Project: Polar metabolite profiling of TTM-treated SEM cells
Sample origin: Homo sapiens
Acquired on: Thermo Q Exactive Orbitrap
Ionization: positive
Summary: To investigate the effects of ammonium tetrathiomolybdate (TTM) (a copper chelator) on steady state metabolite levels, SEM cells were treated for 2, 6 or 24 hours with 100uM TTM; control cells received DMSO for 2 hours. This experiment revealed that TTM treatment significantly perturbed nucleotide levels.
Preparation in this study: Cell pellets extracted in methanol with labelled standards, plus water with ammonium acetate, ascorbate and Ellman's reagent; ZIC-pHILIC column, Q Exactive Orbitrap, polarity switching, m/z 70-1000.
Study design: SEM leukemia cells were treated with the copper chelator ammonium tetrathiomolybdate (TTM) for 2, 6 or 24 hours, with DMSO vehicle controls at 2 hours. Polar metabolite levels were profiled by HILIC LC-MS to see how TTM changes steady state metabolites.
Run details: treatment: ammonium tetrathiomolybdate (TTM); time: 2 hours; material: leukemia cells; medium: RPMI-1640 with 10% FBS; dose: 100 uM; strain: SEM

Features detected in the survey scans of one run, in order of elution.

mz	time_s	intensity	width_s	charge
346.223	100	2.1e5	25	-
677.557	100	2.1e5	13	-
192.139	100	2.0e5	10	-
269.212	100	2.0e5	8	-
193.159	100	1.6e5	33	-
267.159	101	7.3e5	20	-
316.212	101	3.2e5	12	-
116.107	101	2.1e5	7	-
249.149	101	2.1e5	10	-
260.165	101	2.0e5	25	-
279.181	101	1.9e5	45	-
318.192	101	1.9e5	20	-
449.350	102	9.0e5	16	1
296.132	102	5.4e5	38	-
285.170	102	4.6e5	27	-
295.212	102	4.0e5	36	-
544.341	102	3.3e5	29	-
448.364	102	3.1e5	38	-
330.228	102	2.8e5	21	-
207.160	102	2.7e5	22	-
185.165	102	2.0e5	30	-
512.417	102	1.9e5	12	-
972.736	102	1.9e5	51	-
211.097	102	1.9e5	21	-
776.612	102	1.9e5	14	-
343.223	104	4.1e5	27	-
326.254	104	2.3e5	29	-
268.191	104	1.6e5	10	-
101.060	104	1.6e5	27	-
176.071	105	8.9e5	24	-
163.133	105	2.4e5	15	-
291.253	105	1.6e5	89	-
155.107	107	2.4e5	75	-
114.037	107	1.4e5	9	-
87.624	108	6.3e5	6	-
432.281	108	4.5e5	23	-
648.630	108	4.0e5	54	1
476.308	108	3.8e5	13	-
520.336	108	3.0e5	27	-
191.165	108	2.9e5	98	-
313.144	108	2.2e5	105	-
564.360	108	2.0e5	6	-
322.296	108	1.6e5	9	-
277.201	108	1.5e5	66	-
371.328	108	1.5e5	9	-
504.309	108	1.4e5	10	-
438.380	109	2.4e5	60	-
269.186	109	2.4e5	30	-
591.405	109	1.8e5	82	-
388.255	110	4.8e5	24	-
168.139	110	2.8e5	120	-
358.369	110	2.1e5	47	-
228.160	110	2.0e5	25	-
394.353	110	1.8e5	81	-
244.191	112	8.4e5	27	-
225.149	112	1.5e5	12	-
570.459	112	1.4e5	39	-
222.149	112	1.4e5	14	-
179.127	112	1.4e5	12	-
227.184	113	2.0e5	34	-
242.175	113	1.5e5	17	-
87.624	114	4.4e5	30	-
428.276	114	2.6e5	51	-
782.606	114	2.3e5	40	-
265.082	114	2.2e5	24	-
501.116	114	1.9e5	10	-
273.254	114	1.6e5	14	-
116.107	115	1.7e5	128	-
214.181	115	1.3e5	25	-
119.090	115	1.1e5	9	-
266.076	116	3.9e5	28	-
343.296	116	3.7e5	30	-
378.988	117	2.3e5	23	-
250.063	117	2.3e5	24	-
337.104	117	1.9e5	18	-
192.139	117	1.6e5	10	-
322.296	117	1.3e5	14	-
216.196	117	1.2e5	12	-
200.165	119	1.2e5	6	-
473.085	120	1.9e5	22	-
225.160	120	1.3e5	22	-
356.015	121	2.0e5	23	-
223.154	121	1.4e5	7	-
285.181	121	1.1e5	22	-
452.396	122	1.4e5	46	-
708.513	122	1.2e5	17	-
95.061	122	9.6e4	8	-
302.244	123	3.3e5	23	-
887.565	123	1.4e5	14	-
556.443	123	1.1e5	14	-
247.167	123	1.1e5	8	-
237.170	124	3.7e5	65	-
309.127	124	3.3e5	24	-
388.394	124	1.7e5	61	-
758.603	124	1.5e5	12	-
207.150	124	1.3e5	13	-
193.144	127	2.5e5	24	-
207.125	127	2.2e5	110	-
236.048	127	1.9e5	13	-
383.218	127	1.7e5	56	-
868.653	127	1.3e5	15	-
789.546	127	1.3e5	10	-
831.574	127	1.3e5	13	-
784.665	127	1.1e5	17	-
344.228	128	5.4e5	24	-
181.170	128	1.8e5	45	-
395.996	128	1.7e5	46	-
225.196	128	1.5e5	6	-
797.588	128	1.3e5	7	-
449.338	128	1.3e5	20	-
512.417	128	1.3e5	5	-
413.023	128	1.2e5	16	-
816.575	128	1.2e5	15	-
883.608	128	1.1e5	12	-
865.580	128	1.1e5	10	-
251.176	129	4.1e5	21	-
283.175	129	3.7e5	22	-
310.249	129	3.1e5	16	-
290.269	129	2.6e5	145	-
266.223	129	1.7e5	17	-
749.623	129	1.3e5	14	-
403.306	129	1.3e5	6	-
125.000	129	1.3e5	8	-
706.682	129	1.3e5	23	-
327.202	129	1.2e5	7	-
115.076	129	1.1e5	24	-
628.539	129	1.1e5	19	-
781.594	129	1.0e5	10	-
300.202	130	5.3e5	22	-
427.096	130	2.2e5	12	-
91.054	130	1.9e5	21	-
596.574	130	1.8e5	25	-
212.165	130	1.8e5	27	-
857.588	130	1.0e5	9	-
205.086	130	1.0e5	24	-
135.102	131	2.7e5	71	-
274.275	131	1.6e5	76	-
855.573	131	1.2e5	13	-
503.107	132	2.4e5	13	-
180.102	132	1.7e5	59	-
774.543	132	1.6e5	22	-
223.154	132	1.4e5	12	-
243.099	132	1.3e5	9	-
222.032	134	5.4e5	14	-
330.124	134	1.9e5	20	-
194.085	134	1.6e5	30	-
237.160	134	1.5e5	43	-
302.197	135	4.9e5	15	-
91.054	135	2.1e5	8	-
224.029	135	1.6e5	14	-
864.637	135	1.5e5	21	-
282.279	135	1.2e5	25	-
196.097	135	1.1e5	16	-
445.053	136	4.0e5	12	-
174.149	136	2.8e5	19	-
284.207	136	1.2e5	13	-
101.060	136	1.1e5	47	-
256.176	137	4.4e5	43	-
362.370	137	3.6e5	57	-
198.149	137	2.4e5	65	-
336.065	137	2.4e5	13	-
369.352	137	2.1e5	44	-
446.993	137	1.8e5	19	-
365.009	137	1.7e5	12	-
283.153	137	1.5e5	14	-
175.123	137	1.4e5	49	-
476.006	137	1.4e5	14	-
167.107	137	1.4e5	42	-
337.104	137	1.2e5	17	-
501.116	137	1.1e5	16	-
267.171	138	1.8e5	47	-
313.176	138	1.5e5	63	-
443.041	138	1.4e5	22	-
333.153	138	1.1e5	12	-
326.244	138	1.1e5	8	-
252.168	142	1.3e5	8	-
369.239	142	1.2e5	7	-
319.285	142	1.0e5	17	-
154.050	143	7.2e5	19	-
202.054	143	2.2e5	12	-
403.306	143	1.6e5	38	-
183.150	143	1.4e5	46	-
658.082	143	1.2e5	13	-
502.295	143	1.1e5	9	-
533.352	143	1.1e5	13	-
240.181	144	3.8e5	13	-
147.092	144	3.0e5	140	-
468.976	144	2.3e5	45	-
212.150	144	2.2e5	46	-
336.110	144	1.9e5	19	-
140.090	144	1.6e5	13	-
265.082	144	1.3e5	19	-
211.170	144	1.3e5	34	-
214.181	144	1.1e5	10	-
207.160	144	1.1e5	23	-
185.165	144	1.1e5	41	-
124.076	145	4.4e5	22	-
568.993	145	2.4e5	22	-
177.113	145	1.9e5	42	-
142.123	145	1.3e5	16	-
190.098	145	1.2e5	9	-
512.417	145	1.2e5	27	-
208.170	145	1.2e5	21	-
365.208	145	1.0e5	29	-
537.168	145	1.0e5	16	-
556.443	145	9.9e4	9	-
253.144	145	9.9e4	8	-
182.082	146	5.7e5	46	-
154.123	146	1.3e5	23	-
208.016	147	2.0e5	15	-
169.134	149	2.0e5	57	-
211.145	149	1.5e5	28	-
181.026	149	1.3e5	12	-
437.048	149	1.2e5	10	-
294.228	149	1.2e5	16	-
169.086	149	1.1e5	17	-
368.265	149	1.1e5	16	-
473.085	149	1.1e5	10	-
240.269	149	9.8e4	13	-
431.038	150	4.3e5	20	1
182.045	150	4.1e5	14	-
357.089	150	2.8e5	19	-
301.119	150	2.3e5	22	-
250.063	150	1.5e5	16	-
326.254	150	1.2e5	35	-
367.180	150	1.0e5	7	-
366.076	151	5.3e5	21	-
489.091	151	3.6e5	22	-
294.055	151	3.1e5	17	-
144.983	151	1.8e5	81	-
287.140	151	1.7e5	38	-
225.160	151	1.5e5	23	-
476.308	151	1.4e5	13	-
468.391	151	1.4e5	25	-
166.123	151	1.3e5	16	-
680.482	151	1.2e5	13	-
140.035	152	9.4e5	14	-
332.353	152	2.3e5	46	-
163.133	152	1.4e5	31	-
708.513	152	1.1e5	13	-
413.023	152	9.5e4	9	-
148.087	153	2.9e5	13	-
285.181	153	9.3e4	13	-
122.024	154	1.0e5	6	-
110.060	156	5.0e5	37	-
130.087	156	2.6e5	43	-
198.186	156	1.2e5	9	-
161.108	156	1.2e5	24	-
228.160	156	8.6e4	7	-
168.123	157	4.0e5	17	-
183.113	157	3.2e5	40	-
89.060	157	2.4e5	52	-
236.048	157	1.3e5	19	-
177.066	158	5.9e5	20	-
151.087	158	5.3e5	39	-
518.126	158	2.2e5	17	-
212.165	158	1.9e5	21	-
314.181	158	1.5e5	10	-
223.154	158	1.4e5	15	-
158.101	158	1.2e5	9	-
263.103	158	1.2e5	10	-
196.134	158	1.2e5	13	-
284.935	158	1.1e5	22	-
227.184	158	1.1e5	16	-
266.223	158	1.1e5	8	-
332.311	159	2.8e5	64	-
155.118	159	1.9e5	44	-
761.995	159	1.3e5	20	-
91.055	160	3.8e5	54	-
175.051	160	1.2e5	7	-
154.106	160	9.7e4	6	-
307.100	160	9.3e4	6	-
273.124	161	1.4e5	13	-
243.038	161	1.2e5	9	-
199.145	161	9.7e4	9	-
196.061	163	4.5e5	53	-
268.961	163	4.0e5	34	-
208.155	163	2.0e5	16	-
133.086	163	1.8e5	47	-
133.076	163	1.4e5	17	-
167.118	163	1.3e5	10	-
174.113	163	1.2e5	25	-
96.045	164	8.2e5	12	-
270.149	164	8.0e5	46	-
298.098	164	3.8e5	15	-
100.076	164	3.3e5	46	-
349.111	164	2.8e5	53	-
303.135	164	1.9e5	23	-
190.050	164	1.6e5	68	-
213.124	164	1.5e5	39	-
235.108	164	1.5e5	14	-
284.207	164	1.3e5	12	-
154.098	164	1.1e5	9	-
188.129	164	9.1e4	8	-
157.061	165	7.1e5	14	-
100.112	165	2.0e5	96	-
224.029	165	1.4e5	13	-
196.097	165	1.3e5	27	-
182.093	166	5.4e5	46	-
154.087	166	2.5e5	68	-
157.050	166	2.5e5	17	-
197.129	166	2.4e5	23	-
122.060	166	2.1e5	17	-
124.063	166	1.7e5	14	-
174.055	166	1.6e5	12	-
252.189	166	1.5e5	37	-
194.085	166	1.3e5	29	-
195.114	166	1.2e5	32	-
241.119	166	1.2e5	6	-
570.459	166	1.2e5	24	-
229.082	166	1.1e5	13	-
228.124	166	1.0e5	8	-
87.092	167	2.4e5	122	-
343.006	167	2.0e5	14	-
235.119	167	1.4e5	23	-
259.056	167	1.1e5	14	-
179.118	167	9.2e4	7	-
108.068	168	8.7e5	15	-
178.098	168	7.9e5	21	-
184.097	168	2.9e5	22	-
166.087	168	2.3e5	20	-
192.066	168	2.0e5	32	-
367.095	168	1.4e5	7	-
205.086	168	1.4e5	27	-
192.175	168	1.3e5	17	-
419.018	168	1.2e5	8	-
377.026	168	1.2e5	7	-
189.066	168	1.1e5	12	-
166.050	169	2.5e5	24	-
222.077	169	1.9e5	64	-
120.048	169	1.9e5	12	-
193.098	169	1.8e5	45	-
241.155	169	1.7e5	77	-
80.021	169	1.6e5	15	-
129.103	169	1.5e5	65	-
136.040	169	1.4e5	45	-
229.090	169	1.3e5	15	-
180.085	169	1.2e5	10	-
135.056	169	1.1e5	10	-
227.056	169	9.4e4	7	-
156.079	171	7.0e5	15	-
107.061	171	6.4e5	69	-
242.285	171	3.0e5	55	-
352.061	171	2.8e5	24	-
247.167	171	1.5e5	50	-
163.087	171	1.5e5	32	-
157.036	171	1.4e5	6	-
194.045	171	1.4e5	30	-
358.114	171	1.3e5	9	-
138.075	172	6.9e5	16	-
180.066	172	4.8e5	30	-
281.114	172	3.9e5	22	-
355.064	172	2.8e5	15	-
418.025	172	2.7e5	19	-
233.059	172	2.1e5	15	-
254.066	172	1.9e5	28	-
253.129	172	1.8e5	13	-
142.123	172	1.5e5	22	-
452.396	172	1.4e5	8	-
383.219	172	1.2e5	8	-
211.072	172	1.2e5	16	-
321.108	172	1.1e5	13	-
161.108	172	1.1e5	8	-
663.455	172	1.0e5	8	-
202.181	173	9.3e5	55	1
155.076	173	7.1e5	10	-
159.077	173	6.4e5	14	-
226.119	173	4.1e5	15	-
90.055	173	3.3e5	15	-
181.098	173	3.2e5	40	-
191.082	173	3.2e5	23	-
237.087	173	3.1e5	30	-
200.056	173	2.1e5	16	-
250.051	173	1.9e5	47	-
185.129	173	1.9e5	28	-
90.092	173	1.7e5	95	-
436.343	173	1.3e5	21	-
208.016	173	1.3e5	14	-
268.082	173	1.2e5	10	-
250.071	173	1.2e5	8	-
209.093	174	8.1e5	52	-
170.118	174	3.3e5	50	-
210.197	174	3.2e5	122	-
167.093	174	1.5e5	10	-
449.338	174	1.4e5	45	-
112.040	174	1.3e5	14	-
145.043	174	9.7e4	8	-
141.103	175	4.8e5	13	-
140.082	175	3.2e5	18	-
252.087	175	2.5e5	60	-
445.384	175	1.7e5	61	-
114.111	175	1.7e5	86	-
255.171	175	1.6e5	16	-
152.107	175	1.5e5	56	-
97.040	175	1.4e5	8	-
225.124	175	1.2e5	9	-
187.108	176	9.6e5	20	-
246.170	176	8.9e5	17	1
120.066	176	4.5e5	24	-
164.082	176	2.6e5	24	-
